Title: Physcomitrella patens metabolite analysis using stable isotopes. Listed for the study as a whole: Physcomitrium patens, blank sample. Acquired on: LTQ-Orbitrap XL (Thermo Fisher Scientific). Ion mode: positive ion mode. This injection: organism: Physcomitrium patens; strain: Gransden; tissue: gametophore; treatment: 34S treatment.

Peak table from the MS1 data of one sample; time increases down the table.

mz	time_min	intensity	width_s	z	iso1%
1004.579	55.45	2.0e4	28	1	52
785.556	55.45	1.9e4	23	1	49
337.274	55.49	7.2e4	50	1	21
1052.688	55.49	5.4e4	28	1	73
506.420	55.49	1.9e4	23	1	32
544.391	55.49	1.9e4	23	1	34
996.662	55.53	4.1e4	35	1	54
1066.704	55.53	4.1e4	25	1	55
987.601	55.57	7.1e4	37	1	56
1003.576	55.57	2.8e4	30	-	-
784.594	55.79	3.3e4	30	1	47
1004.688	55.83	8.7e4	36	1	63
764.538	55.83	7.6e4	43	1	54
1018.704	55.83	5.5e4	33	1	63
313.274	55.92	6.9e4	40	1	22
650.593	55.92	3.8e4	121	-	-
736.543	55.96	8.2e4	63	1	47
663.454	55.96	4.7e4	66	-	-
917.620	55.96	4.7e4	40	1	62
636.629	55.96	2.4e4	83	1	51
1080.798	55.96	1.8e4	23	1	61
755.567	56.00	9.8e4	40	1	41
750.522	56.00	7.9e4	56	1	45
987.673	56.00	6.7e4	40	1	64
937.655	56.00	5.8e4	58	1	20
1370.958	56.00	4.9e4	43	1	91
1001.688	56.00	3.8e4	40	1	58
575.503	56.00	3.7e4	43	1	40
504.322	56.21	1.9e4	20	-	-
948.662	56.38	1.5e5	58	1	55
792.561	56.38	1.2e5	23	1	52
955.575	56.38	9.1e4	61	1	54
680.480	56.38	6.7e4	63	1	50
1036.771	56.38	1.7e4	25	1	63
610.184	56.38	1.7e4	38	-	-
694.496	56.42	1.4e5	38	1	50
820.593	56.42	1.0e5	23	1	45
574.540	56.42	3.7e4	56	-	-
797.517	56.42	2.4e4	20	1	43
558.407	56.42	2.1e4	18	1	32
806.577	56.42	1.8e4	18	1	53
670.467	56.46	1.8e4	23	1	47
822.609	56.50	1.4e5	48	1	53
932.630	56.54	1.0e5	25	1	51
782.577	56.54	4.3e4	25	1	56
680.597	56.54	3.6e4	33	1	40
808.593	56.54	3.3e4	30	1	39
810.609	56.54	3.2e4	28	1	49
144.982	56.54	3.0e4	43	-	-
684.577	56.54	2.1e4	68	1	39
938.589	56.54	2.1e4	20	-	-
1075.305	56.54	2.0e4	38	-	-
146.980	56.54	1.8e4	33	-	-
965.617	56.59	1.4e5	23	-	-
593.276	56.59	8.5e4	18	1	44
799.533	56.59	4.6e4	33	1	55
967.623	56.59	2.3e4	20	-	-
642.210	56.63	1.7e4	28	-	-
816.583	56.67	5.7e4	18	-	-
974.677	56.67	5.2e4	23	1	59
399.394	56.67	4.3e4	13	1	25
354.336	56.67	2.3e4	13	-	-
992.745	56.67	2.0e4	18	1	53
864.266	56.71	8.5e4	31	1	64
790.247	56.71	6.8e4	33	-	-
938.285	56.71	6.7e4	33	1	87
1012.304	56.71	6.2e4	31	1	94
601.425	56.71	4.3e4	27	-	-
1087.324	56.71	4.1e4	25	-	-
981.591	56.71	3.7e4	20	-	-
1160.342	56.71	2.6e4	28	-	-
1015.302	56.71	2.5e4	25	-	-
740.501	56.71	2.4e4	13	-	-
716.229	56.71	2.3e4	33	1	45
776.232	56.76	1.3e5	43	1	54
850.251	56.76	1.0e5	43	-	-
851.251	56.76	8.9e4	40	1	55
583.414	56.76	7.3e4	43	1	41
924.270	56.76	7.2e4	43	-	-
628.194	56.76	6.8e4	36	1	31
998.288	56.76	6.0e4	43	-	-
1072.307	56.76	3.9e4	41	1	85
1148.325	56.76	2.1e4	38	-	-
481.817	56.80	1.3e5	12	-	-
527.849	56.80	1.3e5	17	-	-
244.191	56.80	9.6e4	9	-	-
228.196	56.80	4.1e4	9	-	-
517.392	56.80	2.8e4	9	-	-
188.605	56.80	1.8e4	17	-	-
405.246	56.83	1.0e5	9	-	-
619.530	56.83	9.9e4	9	1	49
796.549	56.83	9.4e4	6	1	67
131.930	56.83	9.1e4	9	-	-
181.988	56.83	8.3e4	6	-	-
781.582	56.83	7.2e4	12	-	-
804.554	56.83	7.0e4	6	1	45
178.991	56.83	6.7e4	6	-	-
288.946	56.83	6.2e4	6	-	-
337.273	56.83	5.9e4	11	-	-
739.510	56.83	5.6e4	6	-	-
